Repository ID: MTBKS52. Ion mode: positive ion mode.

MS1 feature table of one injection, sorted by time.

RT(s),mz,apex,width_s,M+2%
1010,513.527,1.8e1,6,-
1010,644.600,5.2e1,20,-
1010,621.597,4.6e1,4,-
1010,569.567,4.1e1,8,-
1010,623.622,3.8e1,6,-
1010,666.672,3.1e1,4,-
1010,129.985,2.8e1,20,-
1010,544.469,2.5e1,5,-
1010,573.493,2.4e1,6,-
1010,543.432,1.9e1,6,-
1010,587.502,1.8e1,4,-
1010,507.458,1.6e1,4,-
1011,562.521,6.6e1,12,-
1011,648.633,6.4e1,5,-
1011,614.550,4.6e1,8,-
1011,586.525,4.2e1,8,-
1011,570.588,3.6e1,5,-
1011,535.486,3.2e1,5,-
1011,589.543,3.0e1,6,-
1011,718.702,2.9e1,9,-
1011,478.430,1.9e1,7,-
1011,102.124,1.2e1,8,-
1011,229.134,1.0e1,4,-
1011,574.526,5.1e1,12,-
1011,581.571,4.6e1,12,-
1011,572.500,3.0e1,6,-
1011,571.489,3.0e1,3,-
1011,482.457,2.6e1,10,-
1011,698.636,1.8e1,6,-
1011,499.493,1.6e1,8,-
1012,616.566,6.2e1,22,-
1012,579.553,4.9e1,16,-
1012,583.588,3.7e1,5,-
1012,572.511,3.3e1,3,-
1012,601.536,3.2e1,6,-
1012,504.445,2.1e1,5,-
1012,326.870,1.8e1,5,-
1012,508.474,4.8e1,9,-
1012,487.355,2.7e1,5,-
1012,468.455,2.0e1,3,-
1012,341.262,2.0e1,4,-
1012,519.451,1.7e1,7,-
1012,693.703,1.7e1,3,-
1012,571.592,1.2e1,6,-
1013,610.607,6.4e1,8,-
1013,498.895,4.5e1,15,-
1013,553.548,3.8e1,6,-
1013,492.450,2.4e1,3,-
1013,602.557,5.7e1,13,-
1013,548.499,5.4e1,9,-
1013,630.596,5.4e1,3,-
1013,551.516,4.6e1,5,-
1013,534.493,4.5e1,3,-
1013,584.490,2.6e1,6,-
1013,703.689,2.3e1,5,-
1013,103.954,2.0e1,12,-
1014,650.651,5.9e1,11,-
1014,638.649,4.2e1,9,-
1014,556.577,2.9e1,3,-
1014,143.067,2.7e1,19,-
1014,619.434,2.5e1,4,-
1014,186.145,2.0e1,7,-
1014,326.875,1.7e1,7,-
1014,630.582,6.3e1,17,-
1014,144.979,5.9e1,6,-
1014,634.869,3.1e1,7,-
1014,685.431,2.3e1,4,-
1014,687.635,2.3e1,4,-
1014,564.208,1.8e1,3,-
1014,699.657,1.2e1,4,-
1015,588.546,5.8e1,4,-
1015,548.509,5.6e1,6,-
1015,702.677,3.3e1,12,-
1015,625.625,3.3e1,4,-
1015,469.914,2.8e1,6,-
1015,575.399,2.7e1,5,-
1015,401.938,1.9e1,4,-
1015,265.957,6.6e1,3,-
1015,554.561,6.6e1,6,-
1015,588.538,6.4e1,16,-
1015,678.668,4.2e1,11,-
1016,595.592,5.6e1,15,-
1016,658.614,5.1e1,5,-
1016,674.647,5.0e1,6,-
1016,647.618,3.6e1,8,-
1016,603.549,3.3e1,4,-
1016,547.485,3.1e1,6,-
1016,700.649,2.4e1,4,-
1016,478.429,1.9e1,3,-
1016,496.471,4.4e1,2,-
1016,611.627,2.5e1,3,-
1016,528.538,2.2e1,5,-
1016,726.685,1.6e1,6,-
1017,526.526,4.7e1,9,-
1017,535.486,3.9e1,5,-
1017,566.879,3.6e1,7,-
1017,686.654,3.0e1,8,-
1017,530.449,2.5e1,7,-
1017,662.648,5.6e1,5,-
1017,362.922,5.5e1,5,-
1017,635.614,4.4e1,6,-
1017,553.537,4.0e1,4,-
1017,414.258,3.6e1,3,-
1017,508.480,3.4e1,5,-
1017,718.720,2.5e1,5,-
1017,530.833,1.9e1,7,-
1017,438.405,1.3e1,4,-
1017,773.819,1.2e1,3,-
1018,660.626,6.2e1,6,-
1018,670.620,2.8e1,6,-
1018,511.504,2.4e1,5,-
1018,524.504,5.6e1,8,-
1018,534.490,4.6e1,5,-
1018,640.546,3.0e1,3,-
1019,610.616,5.7e1,6,-
1019,714.652,2.2e1,6,-
1019,707.478,1.1e1,4,-
1019,572.501,3.9e1,5,-
1019,684.628,3.1e1,14,-
1019,471.330,1.6e1,8,-
1019,495.469,1.5e1,4,-
1019,105.950,1.2e1,5,-
1020,103.955,2.4e1,4,-
1020,514.511,2.0e1,4,-
1021,254.247,2.9e1,4,-
1021,584.471,2.5e1,5,-
1021,193.158,2.1e1,3,-
1021,303.300,5.3e1,4,-
1021,374.296,4.4e1,3,-
1021,531.397,4.2e1,5,-
1021,651.662,3.1e1,6,-
1021,599.500,2.3e1,4,-
1021,559.488,2.3e1,4,-
1021,492.439,1.7e1,4,-
1022,1067.553,3.8e1,10,-
1022,575.405,2.9e1,4,-
1022,198.179,1.3e1,3,-
1022,537.519,4.2e1,3,-
1022,603.537,3.1e1,4,-
1022,645.588,2.9e1,5,-
1022,498.479,2.6e1,5,-
1023,1164.498,5.8e1,6,-
1023,393.296,4.3e1,6,-
1023,551.524,4.1e1,5,-
1023,647.610,3.9e1,5,-
1023,1299.472,3.5e1,6,-
1023,1165.485,2.8e1,5,-
1023,671.606,2.3e1,8,-
1023,1196.466,1.6e1,5,-
1023,617.573,4.3e1,8,-
1023,1231.492,3.8e1,8,-
1023,103.952,2.5e1,4,-
1023,509.484,2.3e1,3,-
1023,909.474,2.0e1,4,-
1024,976.526,6.5e1,8,-
1024,526.517,6.4e1,9,-
1024,508.474,5.7e1,9,-
1024,658.614,5.6e1,4,-
1024,672.625,4.8e1,9,-
1024,916.450,4.3e1,5,-
1024,686.634,3.8e1,5,-
1024,567.559,3.8e1,8,-
1024,704.697,3.4e1,5,-
1024,1127.449,2.5e1,7,-
1024,513.504,2.3e1,10,-
1024,1045.550,2.2e1,6,-
1024,1367.468,1.9e1,4,-
1024,521.468,1.7e1,2,-
1024,1001.499,6.5e1,7,47
1024,888.485,3.9e1,7,-
1024,547.483,3.7e1,5,-
1024,1030.520,3.5e1,9,-
1024,927.469,3.5e1,5,-
1024,699.649,2.8e1,3,-
1024,391.284,1.7e1,4,-
1025,637.631,5.6e1,3,-
1025,600.536,5.4e1,11,-
1025,666.661,4.5e1,5,-
1025,888.498,4.5e1,4,-
1025,487.347,4.4e1,4,-
1025,661.638,3.7e1,5,-
1025,639.629,3.7e1,4,-
1025,716.686,3.3e1,6,-
1025,706.699,2.6e1,5,-
1025,399.292,2.6e1,3,-
1025,1195.443,2.1e1,4,-
1025,633.605,6.3e1,16,-
1025,591.546,4.7e1,4,-
1025,575.521,4.7e1,5,-
1025,897.436,4.5e1,6,-
1025,977.519,4.4e1,6,-
1025,549.505,4.2e1,5,-
1025,1007.543,3.7e1,5,-
1025,995.508,3.6e1,4,-
1025,558.479,3.3e1,7,-
1025,619.430,3.3e1,6,-
1026,674.650,5.9e1,7,-
1026,510.485,5.5e1,3,-
1026,496.479,4.1e1,9,-
1026,532.474,4.0e1,11,-
